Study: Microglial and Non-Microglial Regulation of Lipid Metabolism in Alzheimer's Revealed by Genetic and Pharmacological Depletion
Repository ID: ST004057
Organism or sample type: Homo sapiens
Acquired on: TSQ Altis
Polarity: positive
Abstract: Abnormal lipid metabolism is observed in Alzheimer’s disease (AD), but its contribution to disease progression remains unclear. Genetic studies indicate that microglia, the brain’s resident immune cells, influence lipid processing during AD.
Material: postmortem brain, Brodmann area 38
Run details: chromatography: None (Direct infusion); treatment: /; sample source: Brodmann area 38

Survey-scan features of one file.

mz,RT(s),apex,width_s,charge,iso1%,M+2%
893.5,373,3.1e5,69,-,-,-
975.2,373,2.9e5,6,-,-,-
822.6,374,4.3e5,34,-,-,-
985.5,374,3.1e5,22,-,-,-
837.6,374,4.2e5,11,-,-,-
879.5,374,4.1e5,42,-,-,-
978.6,374,4.1e5,30,-,-,-
969.4,374,3.6e5,15,1,81,-
893.2,374,3.5e5,36,-,-,-
991.9,374,3.4e5,14,-,-,-
874.7,374,3.4e5,24,-,-,-
987.5,374,3.1e5,26,-,-,-
937.2,374,3.0e5,10,1,94,-
984.6,374,2.5e5,10,-,-,-
909.3,375,4.4e5,33,-,-,-
922.4,375,4.3e5,18,-,-,-
997.6,375,3.7e5,22,-,-,-
920.7,375,3.6e5,21,-,-,-
917.5,375,3.5e5,13,1,87,-
958.2,375,3.3e5,30,-,-,-
873.5,375,3.2e5,5,-,-,-
919.6,375,3.0e5,29,-,-,-
924.1,376,4.1e5,14,-,-,-
726.0,376,3.5e5,23,-,-,-
970.9,376,3.3e5,42,-,-,-
866.4,376,3.2e5,22,-,-,-
995.0,376,2.8e5,12,-,-,-
975.6,377,3.2e5,23,-,-,-
982.6,377,2.7e5,22,-,-,-
949.9,378,3.9e5,18,-,-,-
939.5,378,2.8e5,18,-,-,-
827.2,378,4.4e5,26,-,-,-
913.4,378,4.3e5,7,-,-,-
932.3,378,3.4e5,6,-,-,-
858.4,378,3.3e5,22,-,-,-
823.0,378,3.1e5,6,-,-,-
963.3,378,2.2e5,14,-,-,-
611.7,379,4.3e5,12,-,-,-
853.1,379,3.8e5,6,-,-,-
998.7,379,2.9e5,36,-,-,-
905.5,380,4.1e5,34,-,-,-
897.1,380,3.6e5,14,-,-,-
917.1,380,3.6e5,17,-,-,-
874.4,380,2.9e5,6,-,-,-
857.6,381,4.4e5,33,-,-,-
953.9,381,4.2e5,55,-,-,-
614.6,381,4.1e5,5,-,-,-
920.5,381,3.5e5,5,-,-,-
977.8,381,3.5e5,31,-,-,-
908.5,381,3.2e5,17,-,-,-
868.6,382,3.7e5,14,-,-,-
996.7,382,3.7e5,32,-,-,-
831.1,382,3.3e5,6,-,-,-
856.0,382,3.2e5,11,-,-,-
960.8,382,3.1e5,41,-,-,-
926.0,382,3.1e5,21,-,-,-
976.4,382,2.9e5,7,-,-,-
933.2,382,2.7e5,10,-,-,-
987.3,382,4.3e5,26,-,-,-
903.8,382,3.6e5,27,-,-,-
912.9,382,3.5e5,28,-,-,-
972.7,382,3.2e5,14,-,-,-
875.3,382,3.0e5,36,-,-,-
983.2,382,2.7e5,10,-,-,-
924.8,383,3.3e5,41,-,-,-
844.4,384,4.4e5,21,-,-,-
867.7,384,4.3e5,26,-,-,-
839.6,384,4.3e5,26,-,-,-
831.1,384,3.9e5,6,-,-,-
917.6,384,3.7e5,30,-,-,-
870.2,384,3.5e5,8,-,-,-
895.5,384,3.4e5,13,-,-,-
927.1,384,2.6e5,29,-,-,-
628.7,385,4.4e5,21,-,-,-
841.5,385,4.3e5,22,-,-,-
994.6,385,2.7e5,5,-,-,-
949.3,386,3.8e5,12,-,-,-
906.4,386,3.5e5,11,-,-,-
954.3,386,2.6e5,26,-,-,-
995.3,386,2.6e5,6,-,-,-
623.5,386,4.3e5,17,-,-,-
644.3,386,3.8e5,9,-,-,-
923.1,386,2.7e5,14,-,-,-
872.6,387,3.8e5,35,-,-,-
837.1,387,3.7e5,5,-,-,-
973.6,387,3.6e5,33,-,-,-
969.7,387,2.4e5,6,-,-,-
936.0,388,3.6e5,21,-,-,-
999.0,388,3.3e5,12,-,-,-
942.1,388,3.0e5,4,-,-,-
835.4,389,4.4e5,13,-,-,-
884.8,389,4.2e5,38,-,-,-
683.9,389,4.1e5,5,-,-,-
996.9,389,3.8e5,14,-,-,-
958.8,389,3.4e5,8,1,93,-
998.3,389,3.2e5,8,-,-,-
870.5,389,3.2e5,25,-,-,-
855.9,389,3.1e5,11,-,-,-
992.4,389,2.9e5,22,-,-,-
925.6,389,2.3e5,7,-,-,-
